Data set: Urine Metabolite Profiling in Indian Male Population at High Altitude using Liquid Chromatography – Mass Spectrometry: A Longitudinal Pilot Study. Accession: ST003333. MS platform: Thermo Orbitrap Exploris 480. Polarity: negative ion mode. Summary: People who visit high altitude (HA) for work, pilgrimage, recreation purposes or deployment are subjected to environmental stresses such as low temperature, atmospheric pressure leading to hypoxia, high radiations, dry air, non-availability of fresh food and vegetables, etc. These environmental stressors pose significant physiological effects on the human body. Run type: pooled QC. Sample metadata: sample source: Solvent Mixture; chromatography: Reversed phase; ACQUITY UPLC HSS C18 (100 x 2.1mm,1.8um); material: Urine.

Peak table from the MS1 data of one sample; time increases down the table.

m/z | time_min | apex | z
288.144 | 3.82 | 4.0e6 | -
568.249 | 3.82 | 3.4e6 | -
151.061 | 3.82 | 3.2e6 | -
458.081 | 3.82 | 3.1e6 | -
197.807 | 3.84 | 1.7e7 | -
275.113 | 3.84 | 4.5e6 | -
187.061 | 3.84 | 4.0e6 | -
189.985 | 3.84 | 3.5e6 | -
145.050 | 3.84 | 3.3e6 | -
355.088 | 3.85 | 3.4e6 | -
203.001 | 3.85 | 2.3e6 | -
128.035 | 3.87 | 1.1e7 | -
377.107 | 3.87 | 2.9e6 | -
461.158 | 3.87 | 2.5e6 | -
483.196 | 3.87 | 2.3e6 | 1
217.071 | 3.87 | 2.3e6 | -
182.045 | 3.87 | 2.2e6 | -
477.123 | 3.89 | 9.4e6 | 1
230.996 | 3.89 | 7.3e6 | 1
425.191 | 3.89 | 7.2e6 | 1
461.168 | 3.89 | 6.1e6 | -
231.086 | 3.89 | 5.1e6 | -
149.024 | 3.89 | 4.0e6 | -
308.076 | 3.89 | 3.5e6 | -
127.015 | 3.89 | 3.4e6 | -
293.150 | 3.89 | 3.3e6 | -
246.007 | 3.89 | 2.3e6 | -
389.098 | 3.90 | 1.9e7 | 1
411.079 | 3.90 | 8.9e6 | 1
109.029 | 3.90 | 7.2e6 | -
249.006 | 3.90 | 6.1e6 | -
125.024 | 3.90 | 5.3e6 | -
252.098 | 3.90 | 5.3e6 | -
372.092 | 3.90 | 3.8e6 | 1
815.296 | 3.90 | 3.8e6 | -
359.156 | 3.90 | 3.8e6 | -
273.108 | 3.90 | 2.8e6 | -
336.021 | 3.90 | 2.5e6 | -
233.102 | 3.90 | 2.4e6 | -
508.144 | 3.90 | 2.4e6 | -
313.092 | 3.92 | 8.5e6 | 1
189.076 | 3.92 | 6.2e6 | -
293.033 | 3.92 | 5.7e6 | 1
176.986 | 3.92 | 3.6e6 | -
278.069 | 3.92 | 3.0e6 | 1
216.087 | 3.92 | 2.8e6 | -
286.038 | 3.92 | 2.5e6 | -
587.244 | 3.92 | 2.3e6 | -
313.055 | 3.94 | 9.0e6 | 1
274.092 | 3.94 | 6.7e6 | 1
573.132 | 3.94 | 4.7e6 | -
508.108 | 3.94 | 4.6e6 | -
266.069 | 3.94 | 4.2e6 | -
175.024 | 3.95 | 7.8e6 | 1
735.184 | 3.95 | 5.1e6 | 1
670.160 | 3.95 | 4.4e6 | 1
113.024 | 3.95 | 4.2e6 | -
239.996 | 3.95 | 3.4e6 | -
454.065 | 3.95 | 3.0e6 | -
404.028 | 3.95 | 2.8e6 | -
587.117 | 3.95 | 2.2e6 | -
642.249 | 3.97 | 8.5e6 | -
675.132 | 3.97 | 2.4e6 | -
327.071 | 3.98 | 1.1e7 | 1
119.035 | 3.98 | 1.0e7 | -
355.088 | 3.98 | 9.4e6 | -
294.064 | 3.98 | 9.4e6 | 1
318.028 | 3.98 | 8.7e6 | 1
236.078 | 3.98 | 7.4e6 | -
197.807 | 3.98 | 5.2e6 | -
417.139 | 3.98 | 3.8e6 | 1
258.007 | 4.00 | 1.4e7 | -
246.097 | 4.00 | 3.3e6 | -
730.217 | 4.00 | 2.9e6 | -
162.022 | 4.00 | 2.5e6 | -
206.045 | 4.02 | 4.3e6 | -
380.120 | 4.02 | 4.2e6 | -
747.233 | 4.02 | 3.8e6 | -
288.144 | 4.02 | 3.1e6 | -
659.265 | 4.02 | 2.5e6 | -
172.991 | 4.02 | 2.5e6 | -
211.083 | 4.03 | 1.2e7 | -
137.024 | 4.03 | 9.3e6 | 1
259.075 | 4.03 | 4.6e6 | -
234.991 | 4.03 | 4.5e6 | -
619.233 | 4.03 | 4.3e6 | -
291.107 | 4.03 | 2.8e6 | -
374.155 | 4.03 | 2.8e6 | -
174.022 | 4.03 | 2.2e6 | -
315.071 | 4.05 | 1.3e7 | 1
370.113 | 4.05 | 5.1e6 | 1
1153.436 | 4.05 | 4.1e6 | 1
395.027 | 4.05 | 3.4e6 | -
329.087 | 4.05 | 3.0e6 | -
359.156 | 4.05 | 2.6e6 | -
295.129 | 4.05 | 2.3e6 | -
245.113 | 4.07 | 2.0e7 | 1
308.076 | 4.07 | 1.3e7 | 1
119.035 | 4.07 | 9.7e6 | -
435.139 | 4.07 | 5.7e6 | 1
273.097 | 4.07 | 4.3e6 | -
264.090 | 4.07 | 3.9e6 | -
236.092 | 4.07 | 3.0e6 | -
243.123 | 4.07 | 2.5e6 | -
126.031 | 4.08 | 1.0e7 | -
371.097 | 4.08 | 8.0e6 | 1
531.222 | 4.08 | 6.7e6 | -
549.192 | 4.08 | 4.8e6 | -
607.150 | 4.08 | 4.8e6 | 1
333.081 | 4.08 | 4.6e6 | 1
401.107 | 4.08 | 3.7e6 | 1
351.128 | 4.08 | 2.4e6 | -
419.154 | 4.10 | 1.4e7 | 1
271.129 | 4.10 | 1.4e7 | 1
607.095 | 4.10 | 1.1e7 | 1
614.193 | 4.10 | 9.5e6 | 1
346.091 | 4.10 | 8.6e6 | 1
304.012 | 4.10 | 7.2e6 | -
187.060 | 4.10 | 5.8e6 | -
184.061 | 4.10 | 3.6e6 | -
271.045 | 4.10 | 3.1e6 | -
603.202 | 4.10 | 2.9e6 | -
169.050 | 4.10 | 2.9e6 | -
257.102 | 4.10 | 2.5e6 | -
619.095 | 4.12 | 1.1e7 | -
665.137 | 4.12 | 7.0e6 | 1
455.048 | 4.12 | 6.7e6 | 1
591.100 | 4.12 | 5.1e6 | -
379.063 | 4.12 | 3.7e6 | -
777.243 | 4.12 | 3.4e6 | -
144.066 | 4.12 | 3.2e6 | -
445.097 | 4.12 | 3.2e6 | -
737.152 | 4.12 | 2.9e6 | -
661.160 | 4.12 | 2.3e6 | -
161.081 | 4.13 | 7.3e6 | -
272.103 | 4.13 | 6.2e6 | -
275.022 | 4.13 | 5.7e6 | -
685.153 | 4.13 | 4.7e6 | 1
171.066 | 4.13 | 4.6e6 | -
635.127 | 4.13 | 4.4e6 | -
361.149 | 4.13 | 4.2e6 | -
425.038 | 4.13 | 2.8e6 | -
740.188 | 4.15 | 1.4e7 | -
327.064 | 4.15 | 1.0e7 | 1
198.022 | 4.15 | 5.5e6 | -
127.076 | 4.15 | 3.8e6 | -
387.092 | 4.15 | 2.6e6 | -
765.205 | 4.17 | 1.7e7 | -
143.071 | 4.17 | 9.2e6 | -
480.066 | 4.17 | 4.4e6 | -
300.144 | 4.17 | 3.3e6 | -
274.002 | 4.17 | 2.5e6 | -
273.144 | 4.17 | 2.4e6 | -
354.082 | 4.18 | 6.4e6 | 1
407.027 | 4.18 | 6.2e6 | 1
264.090 | 4.18 | 5.4e6 | -
360.140 | 4.18 | 5.0e6 | -
305.080 | 4.18 | 4.6e6 | -
335.043 | 4.20 | 1.7e7 | 1
188.092 | 4.20 | 1.6e7 | -
275.113 | 4.20 | 1.0e7 | -
234.973 | 4.20 | 8.9e6 | -
393.139 | 4.20 | 8.2e6 | 1
197.807 | 4.20 | 7.2e6 | -
327.071 | 4.20 | 6.5e6 | 1
232.028 | 4.20 | 4.8e6 | -
195.810 | 4.20 | 4.4e6 | -
415.123 | 4.20 | 4.3e6 | -
116.035 | 4.20 | 4.1e6 | -
643.129 | 4.20 | 4.1e6 | -
457.156 | 4.20 | 4.1e6 | -
245.138 | 4.20 | 4.0e6 | -
342.129 | 4.20 | 3.9e6 | -
319.139 | 4.20 | 3.8e6 | -
203.055 | 4.20 | 3.1e6 | -
332.145 | 4.20 | 2.5e6 | -
295.139 | 4.20 | 2.5e6 | -
102.986 | 4.20 | 2.5e6 | -
355.066 | 4.22 | 1.3e7 | 1
389.107 | 4.22 | 4.7e6 | 1
195.041 | 4.22 | 3.9e6 | -
489.026 | 4.22 | 3.4e6 | -
199.804 | 4.22 | 3.4e6 | -
207.077 | 4.22 | 2.9e6 | -
148.040 | 4.22 | 2.7e6 | -
299.033 | 4.23 | 1.7e7 | 1
150.055 | 4.23 | 1.6e7 | -
566.149 | 4.23 | 1.3e7 | 1
229.118 | 4.23 | 1.2e7 | 1
487.101 | 4.23 | 6.1e6 | 1
521.052 | 4.23 | 6.1e6 | -
392.097 | 4.23 | 5.7e6 | 1
180.066 | 4.23 | 5.5e6 | -
455.075 | 4.23 | 5.5e6 | -
101.061 | 4.23 | 5.2e6 | -
373.076 | 4.23 | 4.8e6 | -
563.164 | 4.23 | 4.2e6 | -
302.123 | 4.23 | 4.0e6 | -
313.092 | 4.23 | 3.9e6 | -
165.043 | 4.23 | 3.9e6 | -
543.034 | 4.23 | 3.1e6 | -
261.022 | 4.23 | 3.0e6 | -
508.144 | 4.23 | 2.9e6 | -
403.123 | 4.23 | 2.9e6 | -
339.979 | 4.23 | 2.9e6 | -
412.160 | 4.23 | 2.4e6 | -
197.045 | 4.25 | 4.6e6 | -
366.129 | 4.25 | 3.4e6 | -
524.015 | 4.25 | 2.6e6 | -
540.127 | 4.25 | 2.3e6 | -
411.079 | 4.25 | 2.2e6 | -
279.097 | 4.27 | 1.7e7 | 1
399.092 | 4.27 | 7.8e6 | 1
570.181 | 4.27 | 7.6e6 | -
371.054 | 4.27 | 5.3e6 | -
371.083 | 4.27 | 4.4e6 | -
474.150 | 4.27 | 3.9e6 | 1
226.389 | 4.27 | 3.1e6 | -
539.099 | 4.27 | 2.7e6 | -
311.087 | 4.27 | 2.7e6 | -
326.947 | 4.27 | 2.6e6 | -
183.029 | 4.27 | 2.4e6 | -
232.975 | 4.28 | 1.4e7 | -
186.981 | 4.28 | 1.0e7 | -
181.991 | 4.28 | 9.9e6 | -
366.081 | 4.28 | 8.0e6 | 1
153.019 | 4.28 | 7.9e6 | -
141.055 | 4.28 | 6.8e6 | -
395.027 | 4.28 | 5.3e6 | 1
368.010 | 4.28 | 4.4e6 | -
368.097 | 4.28 | 3.8e6 | -
247.990 | 4.28 | 3.4e6 | -
357.075 | 4.28 | 3.3e6 | -
373.112 | 4.28 | 2.7e6 | -
300.051 | 4.28 | 2.5e6 | -
563.150 | 4.28 | 2.4e6 | -
357.118 | 4.28 | 2.2e6 | -
212.001 | 4.30 | 1.1e7 | 1
297.108 | 4.30 | 1.1e7 | -
269.113 | 4.30 | 8.4e6 | -
175.097 | 4.30 | 7.8e6 | -
258.007 | 4.30 | 6.1e6 | -
243.134 | 4.30 | 5.4e6 | -
277.128 | 4.30 | 3.7e6 | -
219.123 | 4.30 | 3.3e6 | -
387.092 | 4.30 | 3.2e6 | -
448.171 | 4.30 | 2.9e6 | -
443.050 | 4.32 | 1.6e7 | -
123.045 | 4.32 | 1.2e7 | -
300.071 | 4.32 | 1.1e7 | -
151.040 | 4.32 | 1.0e7 | -
474.128 | 4.32 | 9.0e6 | -
377.144 | 4.32 | 8.7e6 | 1
456.081 | 4.32 | 4.9e6 | -
571.186 | 4.32 | 4.6e6 | 1
354.118 | 4.32 | 4.0e6 | -
615.213 | 4.32 | 3.7e6 | -
196.049 | 4.32 | 3.4e6 | -
459.044 | 4.32 | 3.2e6 | -
449.177 | 4.32 | 2.9e6 | -
354.129 | 4.32 | 2.5e6 | -
185.045 | 4.32 | 2.4e6 | -
273.108 | 4.32 | 2.4e6 | -
321.057 | 4.32 | 2.3e6 | -
335.043 | 4.34 | 1.5e7 | 1
233.102 | 4.34 | 1.0e7 | -
219.050 | 4.34 | 9.0e6 | -
207.032 | 4.34 | 7.1e6 | -
277.118 | 4.34 | 5.2e6 | 1
180.028 | 4.34 | 4.7e6 | -
531.102 | 4.34 | 4.6e6 | -
205.017 | 4.34 | 4.1e6 | -
433.006 | 4.34 | 3.4e6 | -
136.016 | 4.34 | 2.6e6 | -
239.996 | 4.35 | 1.7e7 | 1
356.097 | 4.35 | 1.0e7 | -
126.031 | 4.35 | 7.9e6 | -
371.097 | 4.35 | 6.6e6 | -
174.995 | 4.35 | 6.4e6 | -
545.059 | 4.35 | 4.9e6 | -
463.145 | 4.35 | 3.7e6 | -
291.994 | 4.35 | 3.5e6 | -
495.149 | 4.35 | 2.2e6 | -
327.071 | 4.37 | 2.0e7 | 1
193.035 | 4.37 | 1.3e7 | -
246.080 | 4.37 | 1.2e7 | -
172.985 | 4.37 | 6.7e6 | -
172.097 | 4.37 | 5.8e6 | -
509.041 | 4.37 | 5.3e6 | -
264.090 | 4.37 | 4.9e6 | -
275.113 | 4.37 | 4.7e6 | -
169.050 | 4.37 | 3.6e6 | -
530.095 | 4.37 | 3.2e6 | -
125.024 | 4.37 | 2.8e6 | -
594.076 | 4.39 | 1.3e7 | -
501.069 | 4.39 | 1.0e7 | -
127.040 | 4.39 | 6.9e6 | -
650.131 | 4.39 | 3.7e6 | -
199.804 | 4.39 | 3.0e6 | -
255.991 | 4.39 | 2.7e6 | -
531.079 | 4.39 | 2.4e6 | -
591.137 | 4.39 | 2.2e6 | -
368.970 | 4.40 | 8.1e6 | 1
328.066 | 4.40 | 7.8e6 | -
346.989 | 4.40 | 6.0e6 | -
549.126 | 4.40 | 4.2e6 | 1
252.947 | 4.40 | 4.2e6 | -
502.063 | 4.40 | 3.3e6 | 1
392.046 | 4.40 | 3.0e6 | -
563.105 | 4.40 | 2.5e6 | -
245.138 | 4.40 | 2.3e6 | -
254.114 | 4.42 | 1.3e7 | -
517.064 | 4.42 | 1.2e7 | 1
419.111 | 4.42 | 6.2e6 | -
593.152 | 4.42 | 4.3e6 | 1
481.100 | 4.42 | 4.2e6 | -
687.139 | 4.42 | 4.0e6 | -
626.119 | 4.42 | 3.7e6 | -
151.061 | 4.42 | 3.7e6 | -
593.109 | 4.42 | 2.3e6 | -
167.034 | 4.44 | 1.1e7 | -
245.113 | 4.44 | 7.6e6 | -
668.144 | 4.44 | 6.3e6 | 1
607.125 | 4.44 | 4.9e6 | -
649.150 | 4.44 | 4.8e6 | -
152.011 | 4.44 | 2.3e6 | -
162.022 | 4.45 | 1.2e7 | -
331.059 | 4.45 | 9.7e6 | -
170.975 | 4.45 | 9.1e6 | -
172.998 | 4.45 | 4.8e6 | -
565.100 | 4.45 | 3.3e6 | -
226.391 | 4.45 | 3.0e6 | -
203.996 | 4.45 | 2.6e6 | -
108.045 | 4.45 | 2.4e6 | -
367.036 | 4.45 | 2.3e6 | -
126.986 | 4.47 | 9.9e6 | -
291.017 | 4.47 | 8.7e6 | -
457.127 | 4.47 | 7.9e6 | -
217.017 | 4.47 | 7.4e6 | -
284.124 | 4.47 | 7.1e6 | -
143.035 | 4.47 | 6.1e6 | -
366.082 | 4.47 | 4.8e6 | -
270.007 | 4.47 | 4.3e6 | -
219.123 | 4.47 | 3.8e6 | -
163.039 | 4.47 | 3.3e6 | -
214.965 | 4.47 | 2.9e6 | -
113.061 | 4.49 | 1.4e7 | -
285.144 | 4.49 | 1.0e7 | -
545.143 | 4.49 | 9.5e6 | -
343.102 | 4.49 | 9.0e6 | -
179.045 | 4.49 | 6.5e6 | -
256.027 | 4.49 | 6.0e6 | -
544.060 | 4.49 | 5.8e6 | -
116.071 | 4.49 | 4.2e6 | -
154.014 | 4.49 | 3.2e6 | -
214.108 | 4.49 | 2.8e6 | -
189.076 | 4.50 | 2.0e7 | 1
277.128 | 4.50 | 8.5e6 | -
327.071 | 4.50 | 7.3e6 | -
258.007 | 4.50 | 5.4e6 | -
1135.357 | 4.50 | 5.1e6 | -
472.156 | 4.50 | 5.1e6 | -
503.048 | 4.50 | 3.4e6 | 1
291.107 | 4.50 | 3.3e6 | -
329.050 | 4.50 | 3.1e6 | -
456.986 | 4.50 | 2.9e6 | -
221.048 | 4.50 | 2.8e6 | -
312.017 | 4.50 | 2.6e6 | -
262.074 | 4.50 | 2.5e6 | -
179.057 | 4.50 | 2.5e6 | -
296.022 | 4.50 | 2.5e6 | -
540.046 | 4.50 | 2.3e6 | -
219.087 | 4.52 | 1.4e7 | -
128.035 | 4.52 | 1.1e7 | -
340.963 | 4.52 | 1.1e7 | -
545.002 | 4.52 | 6.4e6 | -
783.156 | 4.52 | 5.0e6 | -
435.004 | 4.52 | 4.9e6 | 1
216.087 | 4.52 | 4.9e6 | -
566.116 | 4.52 | 4.6e6 | 1
392.118 | 4.52 | 3.8e6 | -
262.006 | 4.52 | 3.5e6 | -
589.085 | 4.52 | 3.2e6 | -
443.063 | 4.52 | 2.5e6 | -
504.026 | 4.52 | 2.4e6 | -
263.022 | 4.52 | 2.3e6 | -
727.109 | 4.54 | 1.1e7 | 1
521.143 | 4.54 | 8.8e6 | -
216.980 | 4.54 | 8.7e6 | -
493.010 | 4.54 | 6.5e6 | -
277.001 | 4.54 | 4.8e6 | -
282.988 | 4.54 | 3.4e6 | -
637.142 | 4.54 | 3.0e6 | -
393.078 | 4.54 | 2.3e6 | -
174.986 | 4.55 | 1.8e7 | -
586.085 | 4.55 | 9.1e6 | -
277.038 | 4.55 | 8.9e6 | -
254.102 | 4.55 | 8.0e6 | -
129.055 | 4.55 | 6.6e6 | -
632.090 | 4.55 | 6.2e6 | -
